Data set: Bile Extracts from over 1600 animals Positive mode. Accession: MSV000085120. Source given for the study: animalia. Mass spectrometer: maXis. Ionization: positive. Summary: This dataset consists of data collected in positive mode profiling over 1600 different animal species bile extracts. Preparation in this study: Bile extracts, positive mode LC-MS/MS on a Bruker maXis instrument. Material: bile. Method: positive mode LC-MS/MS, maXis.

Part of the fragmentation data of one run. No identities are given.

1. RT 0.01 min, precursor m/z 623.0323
(287.946 48)
(289.943 85)
(331.954 119)
(351.961 83)
(353.954 48)
(373.961 49)
(393.969 219)
(413.975 171)
(415.972 152)
(455.986 177)
(457.983 57)
(475.994 213)
(477.990 379)
(478.989 52)
(540.005 1000)
(541.007 107)
(558.018 380)
(623.033 878)

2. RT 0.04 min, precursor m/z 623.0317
(269.934 55)
(289.941 95)
(291.938 57)
(331.952 125)
(351.956 108)
(353.956 67)
(393.969 266)
(395.964 56)
(413.973 139)
(415.973 164)
(455.987 249)
(457.978 75)
(475.992 283)
(477.990 403)
(540.006 1000)
(541.009 119)
(558.017 372)
(623.031 885)

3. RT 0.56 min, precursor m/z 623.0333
(125.992 72)
(289.942 79)
(290.925 76)
(331.955 143)
(351.959 104)
(353.953 79)
(393.969 234)
(395.962 65)
(413.976 151)
(415.969 156)
(455.989 229)
(475.993 285)
(477.991 482)
(478.990 72)
(540.005 1000)
(541.008 139)
(558.010 356)
(623.032 963)

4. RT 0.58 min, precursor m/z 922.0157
(104.105 34)
(184.080 27)
(206.049 30)
(258.115 240)
(259.106 47)
(280.085 51)
(296.062 56)
(301.131 30)
(376.154 31)
(391.424 29)
(393.194 30)
(401.213 28)
(403.229 30)
(482.182 33)
(574.101 27)
(614.099 28)
(790.006 41)
(922.014 1000)

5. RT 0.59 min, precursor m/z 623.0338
(247.934 53)
(289.942 94)
(290.930 53)
(331.950 152)
(351.960 75)
(353.955 58)
(393.971 237)
(413.975 144)
(415.971 108)
(455.990 212)
(457.977 60)
(475.994 316)
(477.926 65)
(477.989 387)
(540.005 1000)
(541.007 118)
(558.020 350)
(623.034 916)

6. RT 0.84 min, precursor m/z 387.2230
(110.074 113)
(114.066 226)
(115.090 98)
(129.104 295)
(132.102 99)
(141.060 184)
(167.081 137)
(181.091 119)
(186.081 129)
(187.110 1000)
(195.071 180)
(195.103 124)
(199.108 108)
(212.089 100)
(226.157 112)
(243.139 113)
(274.146 97)
(385.216 101)

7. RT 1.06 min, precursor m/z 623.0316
(289.945 74)
(331.953 119)
(333.951 54)
(351.961 67)
(373.963 48)
(393.969 228)
(395.966 54)
(413.975 124)
(415.971 145)
(455.987 198)
(457.984 56)
(475.995 232)
(477.988 353)
(478.993 56)
(540.007 1000)
(541.010 120)
(558.019 335)
(623.032 937)

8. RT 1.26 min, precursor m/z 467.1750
(110.072 78)
(120.080 70)
(123.066 95)
(159.080 54)
(161.111 51)
(182.082 54)
(197.130 80)
(213.061 62)
(235.987 61)
(237.132 61)
(245.102 117)
(248.109 65)
(275.105 62)
(291.060 85)
(291.146 1000)
(292.131 120)
(378.216 52)
(467.174 80)

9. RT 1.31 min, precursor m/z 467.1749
(110.073 72)
(123.063 122)
(179.096 46)
(182.068 50)
(203.101 49)
(226.130 41)
(245.105 52)
(258.033 55)
(261.081 47)
(291.144 1000)
(292.143 204)
(366.167 42)

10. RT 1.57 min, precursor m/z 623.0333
(289.946 71)
(291.938 44)
(329.954 47)
(331.952 104)
(333.948 46)
(351.960 103)
(353.955 43)
(393.970 228)
(413.981 146)
(415.969 139)
(455.988 204)
(457.982 74)
(475.992 197)
(477.987 387)
(540.005 972)
(541.011 110)
(558.018 336)
(623.032 1000)

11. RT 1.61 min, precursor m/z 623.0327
(287.948 60)
(289.942 63)
(290.926 54)
(331.951 111)
(351.962 65)
(353.957 54)
(393.969 206)
(413.975 143)
(415.971 157)
(455.987 181)
(457.986 70)
(475.992 206)
(477.988 392)
(478.980 61)
(540.007 992)
(541.006 113)
(558.018 323)
(623.033 1000)

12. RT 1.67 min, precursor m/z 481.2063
(129.044 46)
(130.050 359)
(136.076 78)
(144.080 1000)
(145.082 55)
(188.075 64)
(195.032 47)
(217.098 159)
(218.093 760)
(233.075 50)
(248.079 57)
(249.126 47)
(259.087 47)
(265.120 194)
(268.070 58)
(278.086 80)
(295.127 46)
(302.912 48)

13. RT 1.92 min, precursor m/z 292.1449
(112.088 101)
(120.080 83)
(123.066 292)
(124.060 85)
(229.107 171)
(230.118 335)
(231.108 77)
(233.107 154)
(245.103 662)
(246.093 154)
(247.121 156)
(248.125 92)
(257.102 212)
(258.111 87)
(261.095 1000)
(262.102 282)
(275.113 447)
(276.112 104)

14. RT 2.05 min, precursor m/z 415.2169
(114.062 94)
(128.082 86)
(130.050 96)
(136.064 76)
(156.103 160)
(183.116 75)
(185.146 51)
(187.106 1000)
(188.106 75)
(190.096 59)
(201.120 526)
(202.132 128)
(203.109 73)
(229.155 127)
(259.076 92)
(272.088 64)
(277.092 114)
(278.094 57)

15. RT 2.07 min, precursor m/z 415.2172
(114.065 88)
(136.060 136)
(141.103 68)
(156.106 171)
(162.036 81)
(183.121 62)
(187.105 1000)
(188.110 111)
(189.104 66)
(201.094 71)
(201.123 596)
(202.126 82)
(215.139 88)
(217.110 77)
(229.129 81)
(259.080 75)
(277.086 68)
(369.177 61)

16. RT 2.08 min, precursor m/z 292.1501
(111.069 71)
(123.067 269)
(211.154 55)
(229.109 181)
(230.112 150)
(231.120 69)
(233.100 109)
(245.103 661)
(246.107 117)
(247.119 167)
(257.100 222)
(258.107 97)
(261.029 74)
(261.096 1000)
(262.102 216)
(275.117 461)
(276.119 116)
(290.088 61)

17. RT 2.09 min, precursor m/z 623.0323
(289.940 101)
(290.926 53)
(329.958 54)
(331.953 126)
(333.945 53)
(351.959 105)
(353.957 51)
(393.971 230)
(413.976 146)
(415.972 173)
(455.986 187)
(457.986 65)
(475.994 246)
(477.990 420)
(540.005 1000)
(541.012 123)
(558.016 335)
(623.033 983)

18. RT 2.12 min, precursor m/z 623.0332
(125.991 52)
(269.937 63)
(289.944 82)
(331.954 130)
(351.959 97)
(353.956 62)
(393.970 258)
(413.976 163)
(415.969 179)
(455.987 226)
(457.981 86)
(475.994 239)
(477.989 418)
(478.983 57)
(540.006 1000)
(541.008 110)
(558.015 354)
(623.031 930)

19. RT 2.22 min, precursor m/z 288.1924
(123.068 150)
(129.101 107)
(143.117 171)
(156.079 99)
(215.068 97)
(216.109 101)
(229.103 110)
(230.079 112)
(230.121 151)
(233.100 205)
(245.102 366)
(247.085 132)
(247.133 110)
(257.101 283)
(261.099 1000)
(262.106 127)
(275.057 158)
(275.116 811)

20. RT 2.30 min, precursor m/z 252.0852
(96.061 50)
(105.033 526)
(106.039 58)
(115.969 60)
(120.089 47)
(130.076 48)
(136.052 1000)
(137.050 67)
(151.083 47)
(158.086 46)
(177.075 49)
(189.102 60)
(191.111 53)
(204.109 86)
(207.153 79)
(209.117 48)
(242.137 51)
(250.115 133)

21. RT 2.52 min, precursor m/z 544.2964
(105.071 45)
(130.085 478)
(131.086 70)
(157.099 144)
(157.130 75)
(173.135 65)
(185.091 144)
(187.108 1000)
(188.113 182)
(204.041 43)
(243.170 389)
(244.173 131)
(267.119 69)
(271.160 117)
(274.136 276)
(279.094 66)
(284.122 78)
(301.065 159)

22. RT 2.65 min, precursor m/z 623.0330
(269.934 48)
(287.951 62)
(289.941 66)
(331.953 100)
(351.964 95)
(353.956 58)
(393.969 208)
(413.974 161)
(415.973 157)
(455.989 200)
(457.985 73)
(475.996 206)
(477.989 384)
(540.006 1000)
(541.005 117)
(558.015 295)
(559.023 45)
(623.034 881)

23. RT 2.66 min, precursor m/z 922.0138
(187.099 19)
(229.138 17)
(291.143 13)
(301.069 126)
(302.073 47)
(303.076 26)
(305.124 14)
(323.085 16)
(457.231 14)
(511.139 15)
(537.234 18)
(582.222 21)
(677.975 27)
(721.170 15)
(789.938 17)
(789.978 26)
(790.032 26)
(922.015 1000)

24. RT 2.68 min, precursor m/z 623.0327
(287.946 49)
(289.944 75)
(331.951 134)
(351.959 84)
(353.954 54)
(373.967 56)
(393.971 238)
(413.976 119)
(415.970 166)
(455.989 237)
(457.984 55)
(475.993 216)
(477.989 407)
(540.007 1000)
(541.011 114)
(558.016 334)
(559.021 50)
(623.031 864)

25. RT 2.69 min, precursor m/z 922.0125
(173.084 12)
(189.127 12)
(204.083 19)
(301.033 36)
(301.070 157)
(302.071 14)
(303.075 13)
(341.172 13)
(394.148 14)
(401.208 19)
(418.151 13)
(447.189 13)
(470.151 16)
(677.995 13)
(789.966 15)
(790.009 30)
(919.424 20)
(922.018 1000)

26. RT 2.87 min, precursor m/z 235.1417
(95.059 53)
(110.070 1000)
(111.072 111)
(120.053 50)
(120.068 85)
(122.064 79)
(129.100 82)
(130.090 113)
(138.062 102)
(164.113 62)
(166.063 175)
(178.134 219)
(179.134 53)
(209.136 69)
(216.134 50)
(220.082 90)
(220.106 114)
(223.150 254)

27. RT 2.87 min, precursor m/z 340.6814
(110.074 107)
(120.081 225)
(129.102 229)
(130.078 70)
(144.080 156)
(147.112 139)
(162.088 153)
(171.115 94)
(175.090 82)
(180.067 118)
(181.097 215)
(199.179 72)
(207.113 1000)
(209.101 92)
(230.143 106)
(248.156 226)
(282.145 68)
(338.180 70)

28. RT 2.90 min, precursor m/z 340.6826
(110.068 142)
(120.058 101)
(120.080 318)
(129.104 256)
(130.089 114)
(147.110 144)
(162.090 144)
(180.065 310)
(181.070 116)
(181.095 219)
(198.076 175)
(199.112 169)
(207.113 1000)
(208.117 129)
(209.087 119)
(229.153 120)
(248.155 275)
(282.149 102)

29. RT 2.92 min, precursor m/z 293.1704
(112.088 505)
(123.064 143)
(136.073 151)
(157.109 388)
(169.131 339)
(196.139 171)
(211.156 1000)
(215.137 228)
(228.180 674)
(238.160 151)
(255.189 242)
(256.131 149)
(256.175 562)
(261.104 140)
(273.202 212)
(275.115 129)
(282.192 219)
(291.147 265)

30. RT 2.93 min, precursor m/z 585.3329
(138.055 114)
(157.105 157)
(187.110 119)
(204.090 322)
(211.153 193)
(215.135 302)
(228.181 134)
(229.151 136)
(256.175 111)
(299.224 173)
(312.153 128)
(354.178 173)
(371.198 1000)
(372.200 221)
(486.270 151)
(558.003 131)
(568.325 129)
(585.330 611)

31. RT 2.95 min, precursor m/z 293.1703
(112.085 281)
(129.099 218)
(157.109 704)
(169.134 322)
(181.096 390)
(197.132 188)
(211.115 167)
(211.154 1000)
(212.154 156)
(215.138 244)
(225.110 154)
(228.182 932)
(229.184 254)
(245.090 174)
(255.188 270)
(256.178 771)
(282.192 323)
(291.143 422)

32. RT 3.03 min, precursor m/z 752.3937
(138.056 146)
(171.114 178)
(199.143 167)
(215.139 875)
(240.096 306)
(242.151 133)
(297.116 1000)
(298.121 135)
(299.171 159)
(325.146 98)
(325.187 144)
(365.178 134)
(382.203 798)
(383.214 160)
(410.204 524)
(411.203 108)
(427.230 136)
(538.264 288)

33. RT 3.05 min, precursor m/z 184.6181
(97.972 73)
(105.038 52)
(110.072 1000)
(111.074 53)
(126.057 55)
(129.107 47)
(131.970 99)
(136.955 50)
(138.065 50)
(156.075 54)
(166.061 59)
(167.082 44)
(178.132 93)
(182.080 42)
(183.090 123)

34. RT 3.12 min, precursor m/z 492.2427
(120.082 174)
(126.057 287)
(129.100 162)
(136.077 207)
(138.055 397)
(144.065 151)
(183.118 184)
(188.079 187)
(190.100 139)
(198.023 355)
(204.088 186)
(245.105 154)
(245.121 154)
(255.103 230)
(296.067 1000)
(297.071 270)
(298.072 192)
(318.052 536)

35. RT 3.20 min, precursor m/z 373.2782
(110.072 150)
(120.081 105)
(129.102 1000)
(152.139 95)
(167.080 196)
(185.103 89)
(197.130 161)
(197.164 634)
(199.105 124)
(207.145 87)
(215.139 249)
(224.172 319)
(225.156 106)
(241.134 90)
(242.193 220)
(255.109 90)
(371.233 102)
(373.278 106)

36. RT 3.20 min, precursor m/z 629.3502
(141.101 239)
(169.097 1000)
(201.123 360)
(204.089 169)
(229.119 108)
(229.156 134)
(233.150 198)
(282.181 294)
(286.173 135)
(326.167 171)
(383.226 85)
(387.244 107)
(397.201 149)
(398.212 89)
(401.241 306)
(402.240 116)
(450.263 270)
(451.265 134)

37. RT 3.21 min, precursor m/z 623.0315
(269.937 55)
(287.947 58)
(289.942 69)
(331.951 90)
(351.960 68)
(353.958 47)
(393.968 204)
(413.978 157)
(415.973 134)
(450.260 52)
(455.987 179)
(475.995 243)
(477.988 370)
(540.005 1000)
(541.007 124)
(558.015 285)
(559.022 51)
(623.031 826)

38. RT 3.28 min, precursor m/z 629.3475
(138.056 80)
(141.102 297)
(169.097 1000)
(170.101 93)
(185.127 97)
(201.121 432)
(204.087 101)
(215.137 142)
(229.117 109)
(233.147 157)
(254.183 76)
(282.180 359)
(326.137 64)
(326.172 235)
(397.204 228)
(401.233 252)
(402.242 84)
(627.317 63)

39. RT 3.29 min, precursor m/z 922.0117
(155.085 17)
(171.113 20)
(186.074 23)
(203.175 22)
(204.088 121)
(212.093 18)
(215.139 20)
(229.156 25)
(231.094 17)
(237.133 19)
(244.121 18)
(271.051 39)
(315.194 25)
(362.159 17)
(397.163 21)
(544.257 18)
(789.994 44)
(922.012 1000)

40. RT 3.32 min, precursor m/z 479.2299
(107.050 178)
(110.075 160)
(126.056 244)
(129.105 186)
(136.074 190)
(138.059 226)
(141.022 157)
(144.065 160)
(147.114 281)
(157.099 226)
(161.137 233)
(203.143 260)
(203.180 1000)
(215.129 159)
(267.137 197)
(285.166 199)
(287.189 175)
(303.191 191)

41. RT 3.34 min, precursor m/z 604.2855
(126.055 391)
(138.054 988)
(139.056 94)
(144.065 211)
(168.066 271)
(171.081 89)
(173.095 193)
(186.077 392)
(204.086 583)
(205.095 80)
(233.127 103)
(265.156 459)
(266.165 1000)
(267.171 295)
(284.177 172)
(285.183 81)
(365.185 98)
(383.194 220)

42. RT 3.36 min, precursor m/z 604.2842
(110.072 112)
(126.056 221)
(138.055 1000)
(144.061 238)
(168.065 355)
(169.072 100)
(171.080 228)
(173.095 269)
(186.071 392)
(204.087 644)
(229.155 101)
(244.134 108)
(265.159 349)
(266.167 922)
(267.171 292)
(284.179 129)
(363.170 354)
(383.197 252)

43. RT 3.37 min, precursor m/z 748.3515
(120.082 281)
(138.051 104)
(165.101 227)
(181.065 97)
(186.079 156)
(204.089 373)
(209.090 114)
(217.081 387)
(229.155 962)
(231.171 111)
(245.045 105)
(245.075 1000)
(246.074 119)
(276.135 478)
(347.125 142)
(392.147 338)
(393.153 121)
(520.203 145)

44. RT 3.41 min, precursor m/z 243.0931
(103.054 56)
(105.069 217)
(107.049 193)
(123.044 174)
(130.065 57)
(133.065 406)
(134.064 50)
(145.076 122)
(157.063 47)
(170.071 171)
(172.087 1000)
(173.089 145)
(190.098 44)
(198.066 404)
(199.070 77)
(200.082 124)
(216.076 894)
(217.080 154)

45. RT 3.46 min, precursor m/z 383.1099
(107.049 583)
(120.082 141)
(133.064 365)
(147.038 129)
(171.038 114)
(173.061 292)
(187.040 272)
(188.047 1000)
(189.050 310)
(199.039 529)
(200.043 106)
(201.054 527)
(202.064 139)
(217.048 146)
(219.065 275)
(227.033 352)
(245.042 114)
(308.102 434)

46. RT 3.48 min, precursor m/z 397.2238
(120.083 330)
(129.104 562)
(173.128 1000)
(181.127 274)
(184.111 138)
(201.121 215)
(209.095 244)
(209.124 134)
(226.118 352)
(229.122 134)
(233.167 226)
(244.125 473)
(287.176 195)
(304.159 140)
(373.185 196)
(374.185 139)
(391.181 255)
(391.200 242)

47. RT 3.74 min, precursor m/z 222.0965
(96.025 57)
(96.046 147)
(98.061 81)
(99.045 44)
(109.030 108)
(126.057 180)
(127.058 43)
(138.054 1000)
(139.056 131)
(144.065 302)

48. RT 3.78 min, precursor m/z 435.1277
(119.049 58)
(120.082 46)
(121.065 371)
(122.071 50)
(137.056 151)
(149.059 1000)
(150.064 134)
(165.051 189)
(195.083 41)
(213.090 185)
(241.082 135)
(255.067 41)
(259.093 232)

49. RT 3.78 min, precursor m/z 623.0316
(274.934 54)
(289.942 82)
(331.954 108)
(351.956 69)
(353.952 55)
(373.961 55)
(393.970 225)
(413.973 147)
(415.971 172)
(455.987 193)
(457.979 54)
(475.992 190)
(477.989 398)
(478.983 55)
(540.005 945)
(541.009 171)
(558.017 307)
(623.032 1000)

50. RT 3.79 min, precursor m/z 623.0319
(287.944 51)
(289.942 69)
(290.930 49)
(329.959 55)
(331.953 103)
(351.959 82)
(393.970 214)
(413.975 161)
(415.968 114)
(455.987 159)
(457.982 92)
(475.993 257)
(477.988 389)
(478.986 65)
(540.007 1000)
(541.008 125)
(558.017 382)
(623.033 930)

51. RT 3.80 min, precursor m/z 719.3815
(120.082 51)
(126.022 45)
(126.056 172)
(138.052 286)
(144.063 108)
(168.066 241)
(186.075 407)
(187.081 43)
(204.086 1000)
(205.086 65)
(222.098 48)
(255.067 161)
(480.280 48)

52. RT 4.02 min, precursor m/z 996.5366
(204.086 57)
(335.233 170)
(336.240 54)
(353.244 180)
(354.248 55)
(371.254 83)
(460.249 219)
(461.255 72)
(462.257 42)
(478.262 569)
(479.264 170)
(480.258 74)
(496.270 1000)
(497.273 272)
(498.277 92)
(514.284 561)
(515.287 166)
(516.283 59)

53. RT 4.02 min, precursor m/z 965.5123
(141.018 56)
(271.204 109)
(289.214 1000)
(290.218 208)
(307.225 583)
(308.228 130)
(483.255 109)

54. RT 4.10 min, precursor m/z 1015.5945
(337.251 145)
(462.266 1000)
(463.269 310)
(464.268 100)
(480.276 459)
(481.280 139)
(482.277 42)
(498.287 325)
(499.291 98)
(516.298 140)
(517.303 44)

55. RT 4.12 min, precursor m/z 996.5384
(337.252 81)
(462.266 1000)
(463.270 286)
(464.268 73)
(480.276 706)
(481.279 196)
(482.276 56)
(498.287 633)
(499.291 180)
(500.286 55)
(516.298 379)
(517.302 114)

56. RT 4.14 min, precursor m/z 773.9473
(337.251 153)
(338.255 44)
(462.266 1000)
(463.269 288)
(464.268 85)
(480.276 433)
(481.279 126)
(498.287 270)
(499.290 84)
(516.298 98)

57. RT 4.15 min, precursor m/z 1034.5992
(337.251 122)
(462.266 1000)
(463.269 318)
(464.267 97)
(480.276 502)
(481.280 166)
(482.277 47)
(498.287 330)
(499.290 105)
(516.298 120)
(1031.594 71)
(1032.597 45)

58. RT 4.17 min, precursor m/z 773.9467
(337.251 172)
(338.253 43)
(462.266 1000)
(463.269 302)
(464.268 87)
(480.276 466)
(481.279 140)
(482.278 44)
(498.287 271)
(499.290 85)
(516.297 90)

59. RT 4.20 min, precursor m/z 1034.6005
(337.251 137)
(462.266 1000)
(463.269 317)
(464.267 99)
(480.276 501)
(481.280 164)
(482.277 51)
(498.287 306)
(499.290 96)
(516.297 111)
(1031.596 60)

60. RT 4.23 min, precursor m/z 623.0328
(289.942 65)
(290.930 47)
(331.953 116)
(351.961 73)
(353.957 45)
(393.971 236)
(395.967 57)
(413.976 132)
(415.970 145)
(455.988 192)
(457.981 67)
(475.993 205)
(477.989 413)
(478.981 51)
(540.005 1000)
(541.008 136)
(558.017 343)
(623.031 995)

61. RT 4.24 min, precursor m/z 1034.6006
(337.251 137)
(338.254 41)
(462.265 1000)
(463.269 325)
(464.267 95)
(480.276 566)
(481.279 181)
(482.276 55)
(498.286 317)
(499.290 104)
(516.297 117)
(1031.595 52)

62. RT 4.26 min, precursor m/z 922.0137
(168.066 12)
(204.078 25)
(319.235 14)
(337.248 43)
(338.255 15)
(406.283 12)
(462.267 188)
(463.273 72)
(464.265 19)
(480.274 93)
(481.255 15)
(482.275 16)
(498.286 25)
(520.284 13)
(554.246 17)
(677.966 14)
(789.989 37)
(922.014 1000)

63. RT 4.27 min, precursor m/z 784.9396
(204.085 47)
(337.250 202)
(338.252 53)
(413.271 60)
(462.267 1000)
(463.268 344)
(464.267 86)
(480.279 477)
(481.283 190)
(498.287 272)
(499.293 52)
(502.264 50)
(516.296 98)
(520.268 174)
(521.278 71)
(538.280 711)
(539.279 206)
(540.283 100)

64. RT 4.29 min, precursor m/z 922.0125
(204.087 45)
(319.243 37)
(337.249 113)
(338.234 26)
(388.272 31)
(462.264 429)
(463.267 117)
(464.260 47)
(480.278 191)
(481.276 60)
(482.275 37)
(498.283 44)
(499.302 32)
(516.297 21)
(554.247 42)
(677.968 27)
(789.991 42)
(922.017 1000)

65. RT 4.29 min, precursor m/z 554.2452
(138.054 39)
(148.005 51)
(161.130 28)
(184.074 135)
(186.073 36)
(204.085 40)
(281.233 32)
(299.237 45)
(317.246 203)
(375.262 28)
(381.250 42)
(484.248 56)
(500.223 29)
(518.213 42)
(520.230 33)
(520.271 37)
(536.239 138)
(554.247 1000)

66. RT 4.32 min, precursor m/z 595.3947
(126.056 380)
(138.056 1000)
(139.056 141)
(144.065 226)
(168.066 511)
(169.071 120)
(184.073 524)
(186.077 619)
(187.080 124)
(201.165 126)
(204.087 768)
(229.158 122)
(355.263 114)
(554.218 200)
(554.256 234)
(572.196 151)
(572.263 561)
(573.247 292)

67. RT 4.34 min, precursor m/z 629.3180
(137.045 841)
(138.048 96)
(149.130 41)
(161.133 53)
(204.087 53)
(281.225 66)
(299.225 42)
(435.271 81)
(453.283 1000)
(454.285 304)
(455.293 100)
(629.318 152)

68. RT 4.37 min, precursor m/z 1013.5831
(337.248 60)
(355.261 96)
(462.265 282)
(463.268 84)
(480.276 570)
(481.279 158)
(482.273 55)
(498.286 1000)
(499.290 311)
(500.286 98)
(502.259 41)
(520.269 303)
(521.274 55)

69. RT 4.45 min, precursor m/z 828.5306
(204.087 54)
(309.255 311)
(310.261 82)
(337.253 146)
(338.256 42)
(355.262 465)
(356.266 113)
(373.270 86)
(462.267 106)
(480.276 1000)
(481.281 324)
(482.278 81)
(498.286 854)
(499.291 247)
(500.288 100)

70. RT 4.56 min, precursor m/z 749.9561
(464.280 1000)
(465.284 303)
(466.284 100)
(482.291 120)

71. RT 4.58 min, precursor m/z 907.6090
(319.240 45)
(337.252 225)
(338.254 62)
(354.277 1000)
(355.280 265)
(372.288 731)
(373.291 194)
(390.296 198)
(391.303 47)
(408.309 352)
(409.313 90)
(464.282 424)
(465.286 127)
(482.293 65)

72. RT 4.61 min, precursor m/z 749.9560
(339.266 41)
(464.281 1000)
(465.284 296)
(466.284 83)
(482.292 118)
(483.295 40)

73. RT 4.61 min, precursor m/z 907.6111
(201.165 41)
(319.244 59)
(337.250 216)
(338.251 67)
(339.260 64)
(354.279 714)
(355.280 180)
(372.287 511)
(373.293 116)
(390.297 111)
(408.308 247)
(464.281 1000)
(465.285 281)
(466.282 113)
(482.288 91)

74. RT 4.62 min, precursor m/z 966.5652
(204.090 46)
(339.263 49)
(412.284 81)
(430.279 51)
(464.282 1000)
(465.284 429)
(466.285 86)
(482.287 100)
(483.293 46)
(522.274 48)
